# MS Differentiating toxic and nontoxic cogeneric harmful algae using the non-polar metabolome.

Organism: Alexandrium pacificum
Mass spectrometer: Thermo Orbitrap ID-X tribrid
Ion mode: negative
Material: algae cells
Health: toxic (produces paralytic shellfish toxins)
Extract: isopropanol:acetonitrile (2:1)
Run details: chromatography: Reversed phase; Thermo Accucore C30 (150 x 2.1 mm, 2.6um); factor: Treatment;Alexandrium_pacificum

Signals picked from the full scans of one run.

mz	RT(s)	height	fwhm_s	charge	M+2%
735.651	222	1.7e5	11	1	-
749.515	222	1.6e5	6	-	-
675.593	222	1.6e5	10	-	-
791.641	222	1.6e5	11	1	-
657.452	222	1.5e5	4	-	-
426.404	222	1.5e5	11	-	-
633.582	222	1.3e5	11	-	-
902.637	222	1.3e5	11	-	-
535.474	223	3.1e5	9	1	-
735.614	223	2.9e5	11	-	-
539.469	223	2.4e5	8	1	-
751.646	223	2.2e5	11	-	-
793.657	223	1.8e5	12	-	-
652.560	223	1.8e5	9	-	-
567.499	223	1.7e5	8	-	-
865.514	223	1.7e5	6	-	-
723.614	223	1.7e5	11	-	-
1031.561	223	1.4e5	6	-	-
695.631	223	1.4e5	8	-	-
621.546	223	7.2e5	10	1	-
481.427	223	6.3e5	9	-	-
746.506	223	4.1e5	4	1	-
509.459	223	4.1e5	7	1	-
677.609	223	3.2e5	9	1	-
695.525	223	2.8e5	4	-	-
796.513	223	1.8e5	4	-	-
790.503	223	1.5e5	3	-	-
968.683	223	1.5e5	7	-	-
800.478	223	1.4e5	2	-	-
791.677	223	1.4e5	11	1	-
496.446	223	1.3e5	9	-	-
819.574	224	8.9e5	4	1	21
451.416	224	5.1e5	8	1	-
1239.652	224	3.9e5	4	1	19
749.630	224	3.3e5	9	1	-
608.246	224	1.8e5	3	-	-
833.554	224	1.7e5	4	-	-
623.526	224	1.7e5	11	-	-
807.672	224	1.6e5	9	-	-
616.461	224	1.3e5	6	-	-
708.586	224	1.3e5	11	-	-
835.667	224	1.3e5	4	-	-
507.443	225	8.7e5	5	1	-
439.416	225	6.0e5	12	1	-
715.500	225	4.0e5	4	1	-
751.609	225	2.0e5	10	1	-
710.529	225	1.5e5	6	-	-
1139.620	225	1.4e5	3	-	-
823.667	225	1.3e5	10	-	-
650.617	225	1.3e5	9	-	-
967.508	225	8.8e5	4	1	24
789.516	225	5.2e5	4	1	20
693.471	225	2.8e5	4	1	-
816.519	225	1.5e5	4	-	-
734.639	225	1.4e5	11	-	-
1009.611	225	1.3e5	3	-	-
777.625	225	1.3e5	13	-	-
647.537	226	6.9e5	5	1	-
635.453	226	5.8e5	4	1	-
299.099	226	3.9e5	10	-	-
842.579	226	3.0e5	6	1	-
794.488	226	1.4e5	2	-	-
688.516	226	6.9e5	4	1	-
495.443	226	2.5e5	10	-	-
748.498	226	2.3e5	3	1	-
721.635	226	2.2e5	11	-	-
906.632	226	2.1e5	2	-	-
859.667	226	2.1e5	4	1	-
637.577	226	2.0e5	10	-	-
638.581	226	1.6e5	10	-	-
649.516	226	1.4e5	3	-	-
665.609	226	1.3e5	9	-	-
723.542	226	1.3e5	8	-	-
291.008	226	1.3e5	7	-	-
670.482	226	1.3e5	2	-	-
607.567	227	8.1e5	3	1	-
698.468	227	5.7e5	2	-	-
649.468	227	5.5e5	3	1	-
649.577	227	5.0e5	11	1	-
709.526	227	3.7e5	6	-	-
453.432	227	3.5e5	4	1	-
765.516	227	2.3e5	4	1	-
707.510	227	2.1e5	3	-	-
634.505	227	1.8e5	3	-	-
593.551	227	1.8e5	9	-	-
776.545	227	1.6e5	6	-	-
355.019	227	1.4e5	7	-	-
815.532	227	1.4e5	3	1	-
405.017	227	1.3e5	8	-	-
655.458	227	7.2e5	3	1	-
647.434	227	1.5e5	2	-	-
912.582	228	7.3e5	10	1	18
1455.056	228	3.1e5	2	1	55
1759.191	228	1.4e5	3	1	-
1897.248	228	1.5e5	3	1	87
779.499	229	1.9e5	6	-	-
834.567	230	6.7e5	7	1	-
721.502	230	2.2e5	4	1	-
784.573	231	2.5e5	4	1	35
784.561	231	2.3e5	3	-	-
851.624	231	1.4e5	7	-	-
837.651	231	1.3e5	9	-	-
716.487	231	1.7e5	5	-	-
879.595	232	7.9e5	8	1	-
1519.089	232	2.4e5	5	1	94
1544.162	232	2.1e5	4	1	44
1607.172	232	6.3e5	8	1	53
788.590	233	1.4e5	4	1	-
846.529	233	4.0e5	5	1	-
597.452	233	2.5e5	2	-	-
776.517	233	2.4e5	4	1	-
899.605	233	2.3e5	4	1	-
551.469	234	2.2e5	4	1	-
785.563	234	1.4e5	8	-	-
689.609	234	1.4e5	6	-	-
727.515	234	1.3e5	4	-	-
1365.950	234	7.7e5	3	1	46
870.610	234	6.5e5	4	1	19
551.506	234	6.4e5	4	1	-
621.546	234	4.2e5	11	1	-
972.627	234	3.9e5	5	1	30
649.468	234	3.6e5	4	1	-
451.416	234	3.2e5	4	1	-
585.328	234	2.8e5	4	-	-
675.483	234	2.2e5	5	-	-
695.445	234	1.8e5	3	1	35
802.561	234	1.7e5	9	-	-
653.511	234	1.7e5	3	-	-
731.505	234	1.7e5	4	1	-
665.572	234	1.6e5	11	1	-
679.624	234	1.4e5	8	1	-
635.562	235	7.8e5	10	1	9
521.459	235	7.0e5	4	1	-
481.427	235	6.8e5	4	1	-
649.577	235	5.7e5	11	1	22
679.588	235	4.4e5	4	1	-
605.551	235	4.0e5	5	1	-
523.474	235	2.4e5	4	1	-
738.532	235	2.4e5	3	1	-
677.572	235	2.3e5	5	1	-
591.535	235	2.2e5	4	1	-
819.451	235	2.1e5	3	-	-
609.546	235	2.0e5	11	1	-
735.615	235	2.0e5	11	-	-
651.557	235	1.9e5	6	1	-
875.562	235	1.8e5	5	1	-
649.614	235	1.6e5	5	-	-
633.546	235	1.6e5	5	-	-
523.511	235	1.5e5	5	-	-
586.484	236	7.9e5	3	1	-
772.558	236	4.3e5	5	1	-
693.604	236	3.6e5	10	1	-
671.510	236	3.3e5	6	1	-
577.520	236	3.0e5	4	-	-
521.495	236	2.9e5	6	-	-
439.416	236	2.8e5	6	1	-
607.530	236	2.7e5	8	1	77
700.477	236	2.7e5	3	1	-
453.432	236	2.6e5	4	1	-
691.588	236	2.5e5	11	-	-
721.599	236	2.4e5	6	1	-
647.598	236	2.3e5	4	1	-
695.619	236	2.2e5	10	1	-
563.504	236	2.1e5	4	1	-
595.530	236	2.1e5	5	-	-
705.604	236	1.9e5	11	-	-
681.604	236	1.8e5	6	-	-
709.599	236	1.6e5	11	-	-
507.443	236	1.5e5	4	-	-
617.551	236	1.3e5	7	1	-
708.623	236	1.3e5	5	-	-
580.502	236	1.3e5	4	-	-
539.469	236	1.3e5	10	-	-
1013.514	236	8.9e5	4	1	19
565.520	236	4.3e5	18	1	-
638.500	236	3.8e5	3	1	-
736.493	236	3.1e5	4	1	-
622.460	236	2.7e5	6	-	-
669.450	236	2.4e5	6	-	-
1276.938	236	1.6e5	3	1	-
779.641	236	1.5e5	10	1	-
745.511	236	1.3e5	2	-	-
861.517	236	1.3e5	3	-	-
624.457	236	1.3e5	3	-	-
674.476	237	3.9e5	4	-	-
679.526	237	2.9e5	9	-	-
469.402	237	2.6e5	4	-	-
1203.954	237	1.9e5	3	1	-
862.626	237	3.0e5	4	1	-
871.558	237	2.2e5	5	1	-
1632.070	237	2.1e5	3	-	-
807.519	237	1.9e5	4	1	-
173.436	237	1.7e5	5	-	-
883.519	238	5.7e5	4	1	18
1433.001	238	2.5e5	2	1	33
597.452	238	2.2e5	5	-	-
684.449	238	1.8e5	4	1	-
969.512	238	1.5e5	4	-	-
632.438	238	6.0e5	4	1	-
996.657	238	4.2e5	4	1	32
